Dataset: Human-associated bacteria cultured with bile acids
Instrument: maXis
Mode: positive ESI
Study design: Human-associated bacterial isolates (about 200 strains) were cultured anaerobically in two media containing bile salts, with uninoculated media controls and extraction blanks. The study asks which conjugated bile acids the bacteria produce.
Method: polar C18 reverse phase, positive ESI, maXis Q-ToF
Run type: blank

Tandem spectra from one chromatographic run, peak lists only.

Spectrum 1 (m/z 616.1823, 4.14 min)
mass:140.9781 height:37, mass:148.9344 height:28, mass:158.9637 height:26, mass:170.9945 height:42, mass:231.1129 height:27, mass:245.9896 height:36, mass:269.9393 height:26, mass:290.9284 height:24, mass:316.9229 height:32, mass:329.9529 height:25, mass:330.1301 height:31, mass:351.9588 height:24, mass:366.8710 height:26, mass:373.9609 height:25, mass:393.9766 height:34, mass:396.8676 height:25, mass:413.9809 height:51, mass:422.9025 height:32, mass:440.3934 height:28, mass:475.9948 height:40, mass:477.9890 height:41, mass:509.8632 height:32, mass:537.1573 height:29, mass:540.0040 height:100, mass:555.1707 height:36, mass:557.1707 height:43, mass:566.9092 height:29, mass:616.1884 height:46

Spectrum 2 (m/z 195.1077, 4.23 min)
mass:96.9251 height:5, mass:107.0490 height:100, mass:108.0517 height:13, mass:111.0125 height:6, mass:114.9815 height:6, mass:135.0428 height:44, mass:135.0793 height:6, mass:136.0458 height:7, mass:141.9524 height:6, mass:149.0468 height:8, mass:152.9564 height:7, mass:166.0976 height:6, mass:176.0925 height:6, mass:176.9002 height:6

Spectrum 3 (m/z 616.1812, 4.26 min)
mass:110.0730 height:25, mass:162.9319 height:30, mass:185.1714 height:40, mass:212.9228 height:29, mass:227.9964 height:25, mass:248.9870 height:25, mass:252.9382 height:27, mass:274.9368 height:28, mass:282.9116 height:26, mass:300.8638 height:25, mass:321.9899 height:24, mass:322.8963 height:25, mass:351.9579 height:27, mass:358.8172 height:33, mass:366.1423 height:25, mass:372.9411 height:27, mass:455.9813 height:31, mass:457.9702 height:26, mass:465.0122 height:36, mass:477.9938 height:31, mass:517.8467 height:24, mass:539.9982 height:50, mass:557.1594 height:87, mass:557.3770 height:26, mass:558.1676 height:30, mass:614.1690 height:25, mass:614.3257 height:31, mass:616.1771 height:100

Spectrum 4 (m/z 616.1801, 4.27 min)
mass:83.9770 height:23, mass:103.0044 height:19, mass:123.9988 height:25, mass:129.1008 height:19, mass:224.9872 height:38, mass:226.9501 height:27, mass:291.9359 height:22, mass:292.9236 height:31, mass:293.2322 height:20, mass:310.8597 height:19, mass:338.8911 height:19, mass:340.9299 height:24, mass:349.9614 height:30, mass:351.9536 height:27, mass:352.9395 height:23, mass:393.9726 height:30, mass:395.9711 height:32, mass:411.1672 height:21, mass:415.9738 height:23, mass:416.9575 height:19, mass:457.9785 height:22, mass:477.9909 height:43, mass:532.0505 height:19, mass:540.0065 height:82, mass:557.1642 height:100, mass:558.0078 height:70, mass:614.1798 height:46, mass:616.1747 height:85

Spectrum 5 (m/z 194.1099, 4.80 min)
mass:79.0545 height:8, mass:84.9605 height:8, mass:94.0287 height:8, mass:107.0487 height:89, mass:108.0510 height:13, mass:110.0299 height:8, mass:114.9483 height:6, mass:123.0637 height:5, mass:131.9176 height:7, mass:131.9721 height:6, mass:135.0447 height:100, mass:136.0455 height:7, mass:155.0808 height:7, mass:163.1131 height:6, mass:176.1058 height:9, mass:180.0919 height:7

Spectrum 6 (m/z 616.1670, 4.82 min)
mass:99.9820 height:20, mass:125.9931 height:41, mass:132.9859 height:18, mass:140.0610 height:21, mass:144.9885 height:17, mass:165.0587 height:19, mass:179.0293 height:26, mass:179.0680 height:19, mass:184.9659 height:18, mass:249.8978 height:19, mass:308.9367 height:19, mass:351.0198 height:18, mass:386.8358 height:22, mass:393.9738 height:45, mass:395.9771 height:25, mass:409.0217 height:22, mass:416.9544 height:20, mass:434.8394 height:21, mass:455.9862 height:20, mass:477.9890 height:18, mass:513.8067 height:19, mass:538.0414 height:20, mass:540.0053 height:41, mass:540.0569 height:28, mass:557.1618 height:100, mass:558.0173 height:34, mass:558.1716 height:48, mass:614.1646 height:32

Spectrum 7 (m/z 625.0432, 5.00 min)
mass:393.9712 height:4, mass:413.9766 height:2, mass:455.9868 height:3, mass:475.9913 height:4, mass:477.9885 height:6, mass:540.0066 height:13, mass:558.0189 height:4, mass:622.0291 height:100, mass:623.0320 height:18

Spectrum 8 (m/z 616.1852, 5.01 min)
mass:86.0958 height:18, mass:128.9534 height:19, mass:247.9309 height:26, mass:289.9494 height:23, mass:329.9560 height:19, mass:331.9643 height:24, mass:333.9296 height:29, mass:339.2122 height:18, mass:342.0799 height:23, mass:371.0342 height:19, mass:393.9306 height:20, mass:405.0687 height:21, mass:415.9106 height:19, mass:448.7896 height:27, mass:456.0020 height:33, mass:475.9839 height:32, mass:476.0117 height:22, mass:477.9995 height:27, mass:493.9938 height:22, mass:495.9492 height:19, mass:539.7665 height:25, mass:540.0049 height:82, mass:557.1642 height:62, mass:558.0244 height:82, mass:558.1636 height:100, mass:572.1433 height:25, mass:613.3188 height:18, mass:614.1924 height:38

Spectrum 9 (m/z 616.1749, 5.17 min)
mass:80.9465 height:7, mass:165.1057 height:8, mass:238.9329 height:7, mass:264.9386 height:7, mass:274.9291 height:7, mass:288.8795 height:7, mass:331.9497 height:6, mass:349.9633 height:9, mass:430.8414 height:8, mass:435.8437 height:7, mass:437.1856 height:7, mass:455.9877 height:8, mass:475.9927 height:10, mass:477.9934 height:9, mass:480.7503 height:7, mass:494.9465 height:8, mass:498.1517 height:12, mass:506.9886 height:7, mass:532.0123 height:7, mass:540.0123 height:7, mass:555.1686 height:9, mass:557.1644 height:38, mass:558.0245 height:16, mass:558.1670 height:18, mass:572.1435 height:20, mass:613.3415 height:7, mass:614.1661 height:14, mass:616.1779 height:100

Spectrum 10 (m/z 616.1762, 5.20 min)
mass:84.0822 height:4, mass:125.9895 height:5, mass:158.9079 height:4, mass:207.9877 height:7, mass:245.9340 height:6, mass:309.9543 height:5, mass:332.9396 height:4, mass:352.9532 height:8, mass:366.8882 height:5, mass:371.8694 height:5, mass:387.1702 height:5, mass:393.9765 height:6, mass:394.9547 height:5, mass:412.8662 height:4, mass:415.9663 height:6, mass:443.4827 height:6, mass:503.0041 height:5, mass:503.6612 height:4, mass:522.0888 height:5, mass:539.9949 height:9, mass:555.1829 height:12, mass:557.1613 height:54, mass:558.1734 height:16, mass:559.1713 height:9, mass:608.1490 height:7, mass:612.9247 height:4, mass:614.1751 height:6, mass:616.1730 height:100

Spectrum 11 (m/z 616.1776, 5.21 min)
mass:149.0207 height:7, mass:150.9729 height:6, mass:205.0456 height:6, mass:253.9413 height:8, mass:311.9520 height:6, mass:352.9476 height:7, mass:374.8149 height:6, mass:393.9803 height:8, mass:415.9698 height:7, mass:477.9791 height:7, mass:479.0696 height:6, mass:520.2056 height:6, mass:527.1691 height:6, mass:528.1680 height:11, mass:530.1585 height:6, mass:539.8017 height:6, mass:540.0032 height:14, mass:543.1310 height:6, mass:555.1654 height:11, mass:557.1682 height:70, mass:558.1586 height:33, mass:559.1682 height:11, mass:559.2169 height:6, mass:573.1581 height:7, mass:582.0222 height:6, mass:602.1833 height:6, mass:614.1740 height:14, mass:616.1791 height:100

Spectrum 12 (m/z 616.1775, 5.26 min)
mass:82.9429 height:4, mass:128.9531 height:5, mass:196.1046 height:3, mass:208.8864 height:3, mass:257.2021 height:4, mass:261.1413 height:4, mass:285.9495 height:4, mass:289.9542 height:4, mass:292.9246 height:6, mass:358.8599 height:3, mass:381.1876 height:3, mass:390.8484 height:3, mass:395.0420 height:4, mass:416.9651 height:7, mass:474.8647 height:4, mass:476.0084 height:4, mass:478.1260 height:4, mass:498.1458 height:5, mass:543.1542 height:6, mass:555.1335 height:4, mass:555.1622 height:5, mass:557.1607 height:39, mass:558.0554 height:3, mass:558.1644 height:17, mass:572.1425 height:6, mass:574.1395 height:3, mass:614.1855 height:13, mass:616.1751 height:100

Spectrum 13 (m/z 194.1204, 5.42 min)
mass:85.9448 height:4, mass:98.0564 height:5, mass:98.9625 height:4, mass:105.0699 height:5, mass:107.0482 height:49, mass:133.0157 height:4, mass:133.0669 height:6, mass:134.9425 height:4, mass:135.0437 height:100, mass:136.0499 height:15, mass:140.0763 height:5, mass:154.9430 height:5, mass:172.9527 height:6, mass:176.0695 height:6

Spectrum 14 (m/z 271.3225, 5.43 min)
mass:85.1034 height:3, mass:98.9769 height:2, mass:102.1288 height:9, mass:103.1303 height:3, mass:114.1269 height:2, mass:115.0075 height:2, mass:115.1294 height:2, mass:128.9525 height:3, mass:135.1164 height:2, mass:158.1881 height:3, mass:160.9991 height:3, mass:175.0646 height:3, mass:184.2073 height:11, mass:185.2076 height:2, mass:186.2224 height:100, mass:187.2253 height:21, mass:196.1104 height:2, mass:233.1088 height:3, mass:254.8805 height:3, mass:271.3195 height:71

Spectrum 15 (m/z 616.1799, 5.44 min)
mass:153.0554 height:5, mass:226.9792 height:3, mass:230.0374 height:5, mass:240.0410 height:3, mass:269.9432 height:7, mass:286.9887 height:4, mass:296.9088 height:3, mass:300.9073 height:5, mass:311.0387 height:5, mass:331.9573 height:4, mass:354.1703 height:4, mass:390.8652 height:4, mass:413.9778 height:6, mass:455.9869 height:4, mass:471.1452 height:4, mass:477.9799 height:7, mass:513.9332 height:4, mass:539.9997 height:5, mass:543.1677 height:4, mass:554.9810 height:4, mass:556.1783 height:5, mass:557.1667 height:31, mass:558.0133 height:4, mass:558.1614 height:33, mass:572.1528 height:6, mass:573.1405 height:5, mass:614.1759 height:13, mass:616.1755 height:100

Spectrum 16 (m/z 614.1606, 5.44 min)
mass:133.9811 height:6, mass:140.0662 height:6, mass:174.9518 height:5, mass:220.9349 height:8, mass:239.1316 height:9, mass:264.9155 height:5, mass:266.8768 height:6, mass:269.0008 height:6, mass:270.8835 height:5, mass:288.9194 height:7, mass:301.1411 height:5, mass:336.8711 height:6, mass:348.9870 height:7, mass:350.9951 height:5, mass:363.8434 height:5, mass:369.8977 height:5, mass:436.7678 height:7, mass:498.1403 height:5, mass:529.1662 height:8, mass:550.8115 height:6, mass:556.1674 height:6, mass:556.9259 height:6, mass:557.0971 height:6, mass:557.1638 height:100, mass:558.1627 height:25, mass:572.1495 height:10, mass:586.1674 height:8, mass:602.8250 height:5

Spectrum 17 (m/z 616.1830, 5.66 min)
mass:90.9757 height:4, mass:129.1033 height:7, mass:246.9144 height:5, mass:248.0000 height:4, mass:250.9111 height:4, mass:349.9621 height:4, mass:358.8584 height:4, mass:371.9619 height:7, mass:432.2986 height:6, mass:434.8609 height:6, mass:455.9730 height:8, mass:475.9946 height:6, mass:477.9887 height:5, mass:498.1499 height:6, mass:500.1717 height:6, mass:529.8080 height:5, mass:540.0057 height:15, mass:555.1646 height:11, mass:556.2077 height:6, mass:557.1610 height:79, mass:558.0114 height:9, mass:558.1652 height:20, mass:560.1935 height:4, mass:572.1461 height:11, mass:573.1499 height:6, mass:613.3401 height:5, mass:614.1760 height:9, mass:616.1763 height:100

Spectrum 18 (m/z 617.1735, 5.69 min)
mass:194.9279 height:5, mass:208.9644 height:9, mass:286.9486 height:6, mass:291.9380 height:6, mass:310.9991 height:9, mass:331.9572 height:6, mass:352.9461 height:10, mass:353.9526 height:11, mass:373.9628 height:5, mass:393.9703 height:19, mass:413.9803 height:28, mass:415.9711 height:19, mass:455.9870 height:13, mass:475.9968 height:12, mass:477.9921 height:45, mass:487.9011 height:7, mass:498.1579 height:8, mass:520.0046 height:6, mass:540.0065 height:100, mass:543.1473 height:6, mass:557.1644 height:61, mass:557.5644 height:6, mass:558.0137 height:34, mass:558.1667 height:23, mass:572.1602 height:9, mass:614.1869 height:19, mass:615.1588 height:10, mass:617.1811 height:51

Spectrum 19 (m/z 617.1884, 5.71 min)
mass:234.9835 height:5, mass:269.9362 height:9, mass:308.9321 height:6, mass:311.9481 height:7, mass:331.9536 height:14, mass:332.9370 height:9, mass:351.9582 height:24, mass:374.9540 height:6, mass:391.9812 height:9, mass:393.9759 height:20, mass:395.9593 height:12, mass:413.9761 height:9, mass:415.9735 height:27, mass:438.8594 height:7, mass:455.9889 height:27, mass:457.9840 height:13, mass:475.9960 height:36, mass:477.9881 height:43, mass:478.9624 height:5, mass:528.1507 height:7, mass:540.0073 height:100, mass:557.1622 height:67, mass:558.0132 height:35, mass:558.1620 height:8, mass:572.1602 height:9, mass:573.1587 height:6, mass:614.1619 height:6, mass:615.1816 height:7

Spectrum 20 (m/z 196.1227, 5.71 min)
mass:98.0611 height:16, mass:107.0499 height:39, mass:108.0527 height:11, mass:134.9815 height:12, mass:135.0437 height:100, mass:135.0869 height:9, mass:136.0499 height:53, mass:136.1307 height:5, mass:154.0739 height:17

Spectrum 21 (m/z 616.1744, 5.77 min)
mass:100.9474 height:3, mass:128.9554 height:4, mass:200.9533 height:5, mass:220.9313 height:3, mass:230.9794 height:4, mass:290.9199 height:3, mass:296.1371 height:4, mass:353.9514 height:3, mass:369.0830 height:3, mass:393.9624 height:3, mass:455.9570 height:4, mass:475.9905 height:5, mass:477.9962 height:8, mass:479.2065 height:3, mass:494.9561 height:3, mass:500.1624 height:3, mass:529.1812 height:5, mass:555.1556 height:3, mass:557.0782 height:6, mass:557.1671 height:41, mass:558.0160 height:5, mass:558.1675 height:22, mass:559.1694 height:6, mass:572.1411 height:7, mass:574.1589 height:3, mass:577.0456 height:4, mass:614.1787 height:12, mass:616.1750 height:100

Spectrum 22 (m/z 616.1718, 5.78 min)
mass:125.9963 height:6, mass:133.9706 height:4, mass:206.9115 height:6, mass:236.8999 height:4, mass:237.9259 height:5, mass:248.9164 height:5, mass:352.8578 height:4, mass:382.8724 height:4, mass:393.9706 height:7, mass:398.8545 height:5, mass:436.8718 height:4, mass:477.9859 height:8, mass:496.1198 height:4, mass:497.1478 height:5, mass:498.1548 height:5, mass:540.0046 height:18, mass:555.1700 height:9, mass:556.1801 height:9, mass:557.1654 height:60, mass:557.2183 height:6, mass:558.1622 height:27, mass:559.1725 height:6, mass:560.1688 height:4, mass:572.1429 height:5, mass:573.1420 height:4, mass:614.1125 height:4, mass:614.1906 height:6, mass:616.1788 height:100

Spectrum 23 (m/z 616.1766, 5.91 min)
mass:83.0386 height:3, mass:125.9915 height:3, mass:196.8995 height:3, mass:216.9851 height:3, mass:226.8735 height:3, mass:273.0177 height:3, mass:290.9336 height:3, mass:291.9352 height:3, mass:331.9613 height:6, mass:335.2110 height:3, mass:372.8958 height:3, mass:413.9765 height:3, mass:477.9879 height:5, mass:493.7415 height:3, mass:496.0046 height:3, mass:500.1508 height:3, mass:530.1867 height:3, mass:540.0021 height:13, mass:557.1612 height:67, mass:558.1666 height:12, mass:559.1683 height:15, mass:561.4253 height:3, mass:572.1575 height:10, mass:599.1594 height:3, mass:601.5131 height:4, mass:603.2943 height:5, mass:614.1713 height:8, mass:616.1772 height:100

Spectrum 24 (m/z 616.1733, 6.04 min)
mass:86.0972 height:3, mass:98.9535 height:3, mass:128.9527 height:3, mass:158.9632 height:4, mass:302.0514 height:3, mass:303.1463 height:3, mass:311.9563 height:3, mass:312.0217 height:3, mass:351.9652 height:3, mass:366.8770 height:4, mass:477.9934 height:7, mass:484.1490 height:3, mass:499.1667 height:3, mass:540.0041 height:4, mass:540.0397 height:3, mass:543.1676 height:3, mass:555.1613 height:7, mass:556.1617 height:4, mass:557.1647 height:69, mass:557.6889 height:3, mass:558.0116 height:5, mass:558.1664 height:25, mass:559.1863 height:5, mass:574.1512 height:3, mass:592.9939 height:3, mass:601.1528 height:3, mass:614.1816 height:8, mass:616.1742 height:100

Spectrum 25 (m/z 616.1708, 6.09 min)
mass:90.9755 height:2, mass:128.9548 height:3, mass:161.0202 height:2, mass:210.9253 height:2, mass:233.1685 height:2, mass:252.9285 height:3, mass:264.9259 height:2, mass:268.9848 height:2, mass:289.9494 height:5, mass:331.9464 height:3, mass:393.9660 height:3, mass:413.9743 height:5, mass:415.9796 height:2, mass:475.9572 height:2, mass:498.1495 height:3, mass:499.1501 height:2, mass:530.1329 height:2, mass:539.9984 height:6, mass:544.2116 height:2, mass:555.1674 height:3, mass:557.1624 height:48, mass:558.1727 height:28, mass:559.1705 height:3, mass:570.1826 height:2, mass:572.1479 height:3, mass:612.4131 height:2, mass:614.1884 height:8, mass:616.1761 height:100

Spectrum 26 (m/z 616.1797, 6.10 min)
mass:80.9469 height:4, mass:161.0570 height:2, mass:186.9722 height:2, mass:201.9535 height:2, mass:216.9239 height:3, mass:243.1420 height:2, mass:244.9984 height:2, mass:268.9815 height:2, mass:274.9423 height:2, mass:290.9252 height:2, mass:330.9983 height:2, mass:331.9552 height:2, mass:332.9205 height:3, mass:351.9469 height:3, mass:393.9774 height:3, mass:455.9789 height:3, mass:477.9910 height:5, mass:498.1508 height:3, mass:499.1367 height:3, mass:540.0060 height:3, mass:555.1642 height:11, mass:557.1656 height:62, mass:558.1678 height:34, mass:559.1725 height:8, mass:572.1402 height:5, mass:573.1596 height:2, mass:614.1649 height:6, mass:616.1783 height:100

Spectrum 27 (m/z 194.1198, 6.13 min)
mass:77.0414 height:9, mass:96.0518 height:6, mass:105.0680 height:8, mass:107.0492 height:53, mass:108.0540 height:6, mass:121.0272 height:10, mass:132.0821 height:8, mass:135.0438 height:100, mass:136.0512 height:6, mass:167.0741 height:7, mass:194.1177 height:11

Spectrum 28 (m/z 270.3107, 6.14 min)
mass:109.1005 height:46, mass:150.0648 height:53, mass:176.9602 height:26, mass:186.2218 height:100, mass:187.2193 height:37, mass:188.1691 height:25, mass:196.1227 height:36, mass:210.1027 height:45, mass:225.0452 height:39, mass:253.0807 height:32, mass:265.0697 height:26

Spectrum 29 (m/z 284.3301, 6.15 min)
mass:80.9484 height:8, mass:82.9430 height:15, mass:85.9654 height:11, mass:93.0656 height:10, mass:123.1178 height:7, mass:128.9543 height:7, mass:164.9169 height:11, mass:167.0906 height:7, mass:187.1523 height:13, mass:213.1614 height:9, mass:235.0340 height:8, mass:264.0734 height:9, mass:284.3336 height:100

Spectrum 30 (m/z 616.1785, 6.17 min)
mass:175.0309 height:2, mass:216.9267 height:2, mass:226.9492 height:3, mass:232.9105 height:2, mass:262.9259 height:2, mass:291.9412 height:2, mass:351.9530 height:2, mass:415.9691 height:2, mass:498.1475 height:3, mass:499.1566 height:3, mass:528.1270 height:2, mass:539.1544 height:2, mass:540.0186 height:4, mass:543.1479 height:2, mass:544.1674 height:2, mass:555.1594 height:3, mass:557.1639 height:57, mass:557.5845 height:2, mass:557.9898 height:2, mass:558.1686 height:15, mass:559.1709 height:2, mass:571.1467 height:2, mass:571.9803 height:1, mass:572.1498 height:3, mass:595.8096 height:2, mass:613.3080 height:2, mass:614.1812 height:11, mass:616.1758 height:100
